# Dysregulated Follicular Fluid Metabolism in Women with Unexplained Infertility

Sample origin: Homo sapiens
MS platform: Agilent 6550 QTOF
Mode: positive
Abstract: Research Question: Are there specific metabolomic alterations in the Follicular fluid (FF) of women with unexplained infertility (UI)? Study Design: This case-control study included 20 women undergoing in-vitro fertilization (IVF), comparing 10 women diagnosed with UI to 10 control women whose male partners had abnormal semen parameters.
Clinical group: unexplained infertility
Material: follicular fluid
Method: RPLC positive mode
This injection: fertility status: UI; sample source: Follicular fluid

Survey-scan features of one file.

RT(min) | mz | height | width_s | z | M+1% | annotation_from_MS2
10.44 | 105.0690 | 1.7e4 | 33 | - | - |
10.44 | 147.1159 | 1.6e4 | 24 | - | - |
10.49 | 647.5089 | 1.6e5 | 21 | 1 | 37 | SM 30:1;O2, C35H71N2O6P [M+H]+
10.49 | 622.5365 | 1.3e5 | 18 | 1 | 34 |
10.49 | 559.4681 | 6.8e4 | 28 | 1 | 37 |
10.49 | 385.3440 | 6.6e4 | 15 | 1 | 28 |
10.49 | 596.5200 | 6.4e4 | 15 | - | - |
10.49 | 395.3651 | 4.2e4 | 18 | 1 | 30 |
10.49 | 533.4524 | 3.0e4 | 21 | 1 | 40 |
10.49 | 616.5458 | 2.7e4 | 25 | 1 | 38 |
10.49 | 599.4602 | 1.9e4 | 18 | 1 | 44 |
10.49 | 492.4015 | 1.7e4 | 21 | 1 | 37 |
10.49 | 570.5026 | 1.6e4 | 24 | 1 | 42 |
10.49 | 427.3862 | 1.6e4 | 28 | 1 | 45 |
10.53 | 673.5254 | 4.1e5 | 19 | 1 | 39 | SM 32:2;O2, C37H73N2O6P [M+H]+
10.53 | 862.6201 | 6.3e4 | 15 | 1 | 50 |
10.53 | 590.4510 | 6.2e4 | 24 | 1 | 52 |
10.53 | 624.5506 | 5.6e4 | 19 | 1 | 36 |
10.53 | 598.5350 | 4.7e4 | 19 | 1 | 34 |
10.53 | 368.4227 | 4.7e4 | 28 | - | - |
10.53 | 561.4836 | 4.1e4 | 24 | 1 | 38 |
10.53 | 884.6014 | 2.9e4 | 19 | 1 | 48 |
10.53 | 516.4234 | 2.6e4 | 25 | 1 | 34 |
10.53 | 606.4455 | 2.2e4 | 24 | 1 | 44 |
10.53 | 580.4307 | 2.0e4 | 28 | - | - |
10.58 | 661.5240 | 6.6e4 | 21 | 1 | 39 | SM 31:1;O2, C36H73N2O6P [M+H]+
10.58 | 700.5657 | 5.3e4 | 15 | - | - |
10.58 | 544.4545 | 4.9e4 | 15 | 1 | 32 |
10.58 | 682.5583 | 3.5e4 | 18 | 1 | 48 |
10.58 | 165.0897 | 2.1e4 | 21 | - | - |
10.63 | 675.5409 | 2.3e6 | 18 | 1 | 39 | SM 32:1;O2, C37H75N2O6P [M+H]+
10.63 | 431.3853 | 1.8e5 | 18 | 1 | 28 | C29H51O2+
10.63 | 520.5058 | 1.1e5 | 15 | 1 | 34 | Cer 34:1;O2, C34H67NO3 [M+H-H2O]+
10.63 | 592.4661 | 1.1e5 | 18 | 1 | 37 | C32H67NO6P+
10.63 | 531.4052 | 9.3e4 | 15 | 1 | 32 |
10.63 | 697.5213 | 5.8e4 | 18 | 1 | 41 |
10.63 | 687.5394 | 4.1e4 | 18 | 1 | 47 | SM 33:2;O2, C38H75N2O6P [M+H]+
10.63 | 566.4517 | 3.9e4 | 20 | 1 | 33 |
10.63 | 512.4642 | 3.4e4 | 20 | 1 | 34 |
10.63 | 604.5252 | 2.6e4 | 15 | - | - |
10.63 | 699.5382 | 2.5e4 | 18 | - | - |
10.63 | 538.4793 | 1.9e4 | 20 | 1 | 38 |
10.69 | 701.5567 | 3.7e6 | 15 | 1 | 42 | SM 34:2;O2, C39H77N2O6P [M+H]+
10.69 | 429.3704 | 2.1e5 | 20 | - | - |
10.69 | 430.3760 | 1.1e5 | 20 | - | - |
10.69 | 723.5381 | 9.3e4 | 18 | - | - | C39H77N2NaO6P+
10.69 | 568.4240 | 5.1e4 | 15 | 1 | 48 |
10.69 | 719.5647 | 3.0e4 | 24 | 1 | 43 |
10.74 | 689.5569 | 6.1e5 | 19 | 1 | 43 |
10.74 | 725.5524 | 1.3e5 | 16 | 1 | 41 |
10.74 | 727.5691 | 8.5e4 | 16 | 1 | 42 |
10.74 | 678.5028 | 4.2e4 | 19 | 1 | 37 |
10.74 | 798.5592 | 2.1e4 | 19 | 1 | 47 |
10.74 | 452.4791 | 1.9e4 | 16 | 1 | 33 |
10.79 | 703.5725 | 6.7e6 | 19 | 1 | 44 |
10.79 | 184.0727 | 3.8e5 | 19 | 1 | 5 | C5H15NO4P+
10.79 | 537.5324 | 1.9e5 | 16 | 1 | 37 |
10.79 | 774.5594 | 7.0e4 | 19 | 1 | 45 |
10.79 | 740.5186 | 6.9e4 | 15 | 1 | 44 |
10.79 | 715.5691 | 3.0e4 | 19 | 1 | 62 |
10.79 | 282.2777 | 2.1e4 | 16 | 1 | 21 |
10.79 | 582.5887 | 1.7e4 | 16 | 1 | 41 |
10.83 | 730.5355 | 2.9e5 | 15 | 1 | 38 | PC 32:2, C40H76NO8P [M+H]+
10.83 | 729.5867 | 2.4e5 | 22 | 1 | 64 | SM 36:2;O2, C41H81N2O6P [M+H]+
10.83 | 706.5345 | 6.7e4 | 16 | 1 | 38 |
10.83 | 754.5343 | 6.3e4 | 15 | 1 | 44 |
10.83 | 716.5190 | 4.8e4 | 15 | - | - |
10.83 | 764.5187 | 3.9e4 | 19 | 1 | 46 |
10.83 | 717.5845 | 3.5e4 | 16 | 1 | 44 |
10.83 | 778.5343 | 1.8e4 | 15 | 1 | 43 |
10.83 | 599.4989 | 1.7e4 | 19 | 1 | 41 |
10.89 | 756.5507 | 3.6e5 | 16 | 1 | 43 | PC 34:3, C42H78NO8P [M+H]+
10.89 | 780.5500 | 2.0e5 | 16 | 1 | 44 | C44H78NO8P [M+H]+
10.89 | 708.5091 | 1.5e5 | 13 | 1 | 46 |
10.89 | 732.5493 | 1.2e5 | 20 | 1 | 36 |
10.89 | 744.5521 | 1.2e5 | 16 | 1 | 40 |
10.89 | 663.4500 | 1.1e5 | 13 | 1 | 41 |
10.89 | 724.5259 | 4.6e4 | 13 | - | - |
10.89 | 565.5625 | 4.3e4 | 13 | 1 | 39 |
10.89 | 748.5255 | 3.0e4 | 13 | 1 | 42 |
10.89 | 804.5481 | 2.6e4 | 20 | 1 | 48 |
10.89 | 480.5104 | 2.4e4 | 13 | 1 | 37 |
10.89 | 700.5244 | 2.0e4 | 13 | - | - |
10.89 | 575.4988 | 2.0e4 | 20 | - | - |
10.95 | 782.5664 | 2.0e6 | 22 | 1 | 46 |
10.95 | 806.5664 | 4.1e5 | 22 | 1 | 47 |
10.95 | 750.5390 | 4.1e4 | 16 | 1 | 42 |
11.01 | 758.5668 | 4.6e6 | 29 | 1 | 43 | PC 34:2, C42H80NO8P [M+H]+
11.01 | 752.5534 | 2.7e4 | 19 | 1 | 39 |
11.06 | 808.5805 | 2.4e5 | 38 | 1 | 41 |
11.06 | 766.5674 | 3.7e4 | 38 | 1 | 44 | PC O-36:5, C44H80NO7P [M+H]+
11.16 | 784.5815 | 1.1e6 | 42 | 1 | 44 |
11.27 | 768.5855 | 8.5e4 | 27 | 1 | 42 | PC O-36:4, C44H82NO7P [M+H]+
11.27 | 792.5827 | 1.6e4 | 47 | 1 | 50 |
11.32 | 742.5693 | 3.9e4 | 40 | 1 | 45 | PC O-34:3, C42H80NO7P [M+H]+
11.32 | 494.5620 | 3.2e4 | 19 | 1 | 34 |
11.32 | 463.4446 | 1.8e4 | 22 | 1 | 27 |
11.40 | 760.5803 | 9.2e5 | 54 | 1 | 43 |
11.40 | 794.6009 | 7.9e4 | 43 | 1 | 45 | PC O-38:5, C46H84NO7P [M+H]+
11.40 | 773.5852 | 2.2e4 | 31 | - | - |
11.47 | 734.5649 | 6.0e4 | 43 | 1 | 41 |
11.47 | 770.5998 | 5.5e4 | 41 | - | - |
11.47 | 744.5844 | 4.9e4 | 38 | 1 | 43 |
11.47 | 757.6164 | 3.7e4 | 46 | - | - |
11.47 | 522.5932 | 3.5e4 | 24 | 1 | 38 |
11.53 | 810.5978 | 6.8e5 | 35 | 1 | 51 | PC 38:4, C46H84NO8P [M+H]+
11.60 | 834.5959 | 1.1e5 | 31 | 1 | 48 | C46H86NNaO8P+
11.68 | 786.5979 | 3.4e6 | 31 | 1 | 47 | PC 36:2, C44H84NO8P [M+H]+
11.68 | 812.6125 | 1.2e6 | 26 | 1 | 46 | PC 38:3, C46H86NO8P [M+H]+
11.68 | 836.6115 | 1.6e5 | 26 | 1 | 46 |
11.68 | 796.6167 | 1.6e5 | 26 | 1 | 45 |
11.68 | 762.5924 | 1.5e5 | 37 | 1 | 32 |
11.68 | 746.6011 | 5.5e4 | 31 | 1 | 42 |
11.68 | 809.6465 | 4.7e4 | 37 | - | - |
11.68 | 820.6152 | 2.4e4 | 31 | 1 | 50 |
11.68 | 771.6076 | 2.3e4 | 43 | - | - |
11.68 | 720.5843 | 1.8e4 | 34 | 1 | 43 |
11.72 | 811.6651 | 1.0e6 | 30 | 1 | 68 | SM 42:3;O2, C47H91N2O6P [M+H]+
11.72 | 785.6497 | 6.0e5 | 37 | - | - | SM 40:2;O2, C45H89N2O6P [M+H]+
11.72 | 759.6327 | 2.6e5 | 30 | - | - | SM 38:1;O2, C43H87N2O6P [M+H]+
11.72 | 838.6265 | 1.3e5 | 21 | 1 | 45 |
11.72 | 772.6147 | 6.9e4 | 17 | - | - |
11.72 | 822.6315 | 5.3e4 | 24 | 1 | 49 | PC O-40:5, C48H88NO7P [M+H]+
11.72 | 848.6468 | 3.7e4 | 24 | 1 | 50 |
11.72 | 864.6418 | 1.8e4 | 24 | 1 | 50 |
11.79 | 184.0721 | 9.5e4 | 18 | 1 | 5 | C5H15NO4P+
11.79 | 773.6464 | 8.4e4 | 40 | 1 | 57 | SM 39:1;O2, C44H89N2O6P [M+H]+
11.79 | 824.6471 | 6.9e4 | 23 | 1 | 49 | PC O-40:4, C48H90NO7P [M+H]+
11.79 | 850.6627 | 6.4e4 | 23 | 1 | 48 | PC O-42:5, C50H92NO7P [M+H]+
11.79 | 846.7489 | 5.8e4 | 15 | 1 | 54 |
11.79 | 533.5230 | 5.2e4 | 20 | 1 | 33 |
11.79 | 826.6629 | 2.8e4 | 38 | - | - |
11.79 | 844.7332 | 2.2e4 | 15 | 1 | 53 |
11.79 | 820.7325 | 2.1e4 | 15 | 1 | 55 |
11.79 | 822.7474 | 2.0e4 | 18 | 1 | 50 |
11.79 | 874.6623 | 1.6e4 | 26 | 1 | 60 |
11.84 | 787.6642 | 7.6e5 | 47 | 1 | 55 |
11.84 | 799.6648 | 2.4e5 | 42 | 1 | 53 | SM 41:2;O2, C46H91N2O6P [M+H]+
11.84 | 367.3337 | 1.8e5 | 40 | 1 | 28 |
11.84 | 872.7657 | 1.8e5 | 19 | 1 | 59 |
11.84 | 898.7806 | 1.3e5 | 19 | 1 | 55 |
11.84 | 924.7957 | 9.9e4 | 15 | 1 | 59 |
11.84 | 848.7645 | 7.2e4 | 22 | 1 | 52 |
11.84 | 876.6790 | 5.6e4 | 40 | - | - |
11.84 | 896.7640 | 5.0e4 | 15 | 1 | 57 |
11.84 | 853.7152 | 4.4e4 | 19 | - | - |
11.84 | 877.7059 | 4.2e4 | 15 | - | - |
11.84 | 870.7487 | 3.5e4 | 18 | 1 | 56 |
11.84 | 829.7099 | 3.4e4 | 82 | 1 | 48 |
11.84 | 922.7789 | 2.8e4 | 18 | 1 | 61 |
11.84 | 573.4831 | 2.2e4 | 15 | 1 | 37 |
11.84 | 523.4676 | 2.2e4 | 15 | 1 | 35 |
11.88 | 900.7974 | 4.2e5 | 24 | 1 | 57 |
11.88 | 855.7386 | 1.7e5 | 19 | 1 | 56 |
11.88 | 926.8115 | 1.5e5 | 119 | 1 | 60 |
11.88 | 879.7315 | 9.0e4 | 31 | 1 | 54 |
11.88 | 599.4993 | 6.7e4 | 19 | 1 | 37 |
11.88 | 549.4836 | 4.1e4 | 19 | 1 | 34 |
11.88 | 886.7821 | 2.7e4 | 31 | 1 | 55 |
11.88 | 647.5710 | 2.3e4 | 25 | 1 | 50 |
11.88 | 561.5534 | 1.6e4 | 22 | 1 | 41 |
11.93 | 874.7814 | 3.1e5 | 24 | 1 | 55 |
11.93 | 601.5155 | 2.1e5 | 21 | 1 | 35 |
11.93 | 857.7537 | 1.6e5 | 18 | 1 | 49 |
11.93 | 575.4997 | 1.3e5 | 18 | 1 | 37 |
11.93 | 881.7521 | 9.8e4 | 24 | 1 | 51 |
11.93 | 551.4992 | 6.6e4 | 24 | 1 | 36 |
11.93 | 888.7952 | 3.6e4 | 43 | 1 | 59 |
11.93 | 903.7320 | 1.7e4 | 21 | - | - |
11.98 | 902.8134 | 5.6e5 | 50 | 1 | 61 |
11.98 | 577.5156 | 2.2e5 | 21 | 1 | 35 |
11.98 | 883.7681 | 7.2e4 | 18 | 1 | 54 |
11.98 | 850.7791 | 4.9e4 | 47 | 1 | 48 |
11.98 | 536.4334 | 3.0e4 | 18 | 1 | 52 |
11.98 | 649.5864 | 1.9e4 | 30 | 1 | 42 |
11.98 | 914.8095 | 1.6e4 | 46 | 1 | 59 |
12.03 | 876.7965 | 2.9e5 | 33 | 1 | 53 |
12.03 | 928.8275 | 1.9e5 | 49 | 1 | 57 |
12.03 | 603.5305 | 1.4e5 | 21 | 1 | 36 |
12.03 | 905.7510 | 2.2e4 | 21 | 1 | 59 |
12.03 | 952.8246 | 1.7e4 | 93 | 1 | 64 |
12.09 | 813.6805 | 2.1e6 | 51 | 1 | 49 | SM 42:2;O2, C47H93N2O6P [M+H]+
12.09 | 878.8107 | 1.5e5 | 37 | 1 | 48 |
12.09 | 890.8100 | 3.2e4 | 37 | 1 | 53 |
12.09 | 916.8242 | 2.3e4 | 40 | 1 | 56 |
12.09 | 907.7642 | 2.2e4 | 25 | 1 | 57 |
12.13 | 904.8277 | 4.5e5 | 40 | 1 | 57 |
12.13 | 801.6803 | 2.9e5 | 53 | 1 | 48 |
12.13 | 930.8427 | 2.0e5 | 31 | 1 | 57 |
12.13 | 827.6950 | 5.4e4 | 49 | 1 | 62 |
12.13 | 958.8717 | 2.4e4 | 21 | 1 | 56 |
12.13 | 877.6883 | 2.3e4 | 22 | - | - |
12.13 | 956.8559 | 2.3e4 | 25 | 1 | 56 |
12.13 | 954.8403 | 2.2e4 | 34 | 1 | 59 |
12.13 | 918.8385 | 1.8e4 | 31 | 1 | 48 |
12.13 | 608.6657 | 1.8e4 | 15 | 1 | 42 |
12.19 | 369.3497 | 2.3e6 | 43 | 1 | 26 | C27H45+
12.19 | 315.2297 | 1.4e5 | 46 | 1 | 20 |
12.19 | 878.6971 | 1.0e5 | 43 | - | - |
12.19 | 852.6790 | 5.0e4 | 49 | 1 | 50 |
